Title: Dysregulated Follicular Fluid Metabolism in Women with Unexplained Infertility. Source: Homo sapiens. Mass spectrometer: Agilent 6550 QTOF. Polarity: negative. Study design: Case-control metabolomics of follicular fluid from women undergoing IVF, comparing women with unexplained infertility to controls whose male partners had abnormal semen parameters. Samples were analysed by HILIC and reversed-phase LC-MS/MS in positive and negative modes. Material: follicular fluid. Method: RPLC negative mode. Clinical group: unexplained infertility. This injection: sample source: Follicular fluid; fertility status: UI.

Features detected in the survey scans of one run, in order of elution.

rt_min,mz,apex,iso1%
15.35,905.025,2.8e3,-
15.35,183.005,2.3e3,-
15.39,251.091,1.5e3,-
15.41,164.996,2.8e3,-
15.41,266.801,2.7e3,-
15.41,147.004,1.5e3,-
15.43,925.027,2.8e3,-
15.43,973.030,2.4e3,-
15.43,876.493,1.3e3,-
15.47,271.000,3.4e3,-
15.47,911.026,3.0e3,-
15.47,903.025,2.9e3,-
15.53,198.996,3.7e3,-
15.53,260.781,3.0e3,-
15.53,206.989,2.8e3,-
15.53,207.005,2.5e3,-
15.53,157.908,1.4e3,-
15.53,823.567,1.2e3,-
15.63,773.018,3.8e3,-
15.63,959.028,2.5e3,-
15.63,185.002,1.9e3,-
15.63,669.457,1.5e3,-
15.74,165.017,1.6e3,-
15.76,963.029,2.5e3,-
15.81,320.741,2.3e3,-
15.94,223.019,2.4e3,-
15.94,574.811,1.4e3,-
15.96,574.496,3.2e3,-
15.96,855.023,3.1e3,-
15.96,979.030,2.5e3,-
16.00,795.019,3.5e3,-
16.07,152.996,3.6e3,-
16.07,273.014,2.8e3,-
16.07,210.841,1.8e3,-
16.07,208.844,1.5e3,-
16.12,895.024,3.3e3,-
16.16,889.023,3.4e3,-
16.23,260.785,3.3e3,-
16.23,238.994,3.2e3,-
16.23,266.800,3.2e3,-
16.23,176.997,2.9e3,-
16.23,951.028,2.7e3,-
16.23,322.738,1.9e3,-
16.28,991.030,2.2e3,-
16.33,875.019,3.0e3,-
16.33,578.804,2.1e3,-
16.40,234.998,3.5e3,-
16.40,899.027,3.0e3,-
16.40,150.886,2.8e3,-
16.40,957.030,2.7e3,-
16.45,256.993,3.5e3,-
16.45,815.021,3.5e3,-
16.45,805.021,3.4e3,-
16.45,787.019,3.3e3,-
16.45,865.024,3.2e3,-
16.45,270.797,3.2e3,-
16.45,877.025,3.0e3,-
16.45,931.027,2.8e3,-
16.45,941.028,2.8e3,-
16.45,927.028,2.7e3,-
16.45,184.984,2.4e3,-
16.52,212.997,3.8e3,-
16.52,128.996,3.6e3,-
16.52,210.998,3.5e3,-
16.52,323.105,3.5e3,-
16.52,383.142,3.4e3,-
16.52,921.027,3.1e3,-
16.52,369.126,3.1e3,-
16.52,397.226,3.0e3,-
16.52,207.004,3.0e3,-
16.52,209.002,2.9e3,-
16.52,158.987,2.7e3,-
16.52,174.998,2.5e3,-
16.52,985.030,2.4e3,-
16.59,138.920,2.3e3,-
16.59,112.985,2.2e3,-
16.59,140.917,2.1e3,-
16.59,157.862,1.9e3,-
16.67,185.874,3.8e3,-
16.67,115.920,3.8e3,-
16.67,203.798,3.6e3,-
16.67,231.878,3.4e3,-
16.67,260.761,3.4e3,-
16.67,187.871,3.0e3,-
16.67,228.884,2.9e3,-
16.67,193.086,2.6e3,-
16.67,223.848,2.5e3,-
16.67,143.886,2.4e3,-
16.67,230.882,2.2e3,-
16.72,200.804,3.7e3,-
16.72,116.927,3.0e3,-
16.72,838.940,2.1e3,-
16.72,178.832,1.5e3,-
16.78,848.641,3.4e3,-
16.78,842.538,2.8e3,-
16.78,738.948,2.7e3,-
16.78,788.944,2.7e3,-
16.78,850.653,2.0e3,64
16.78,938.937,1.5e3,-
16.78,835.640,1.3e3,-
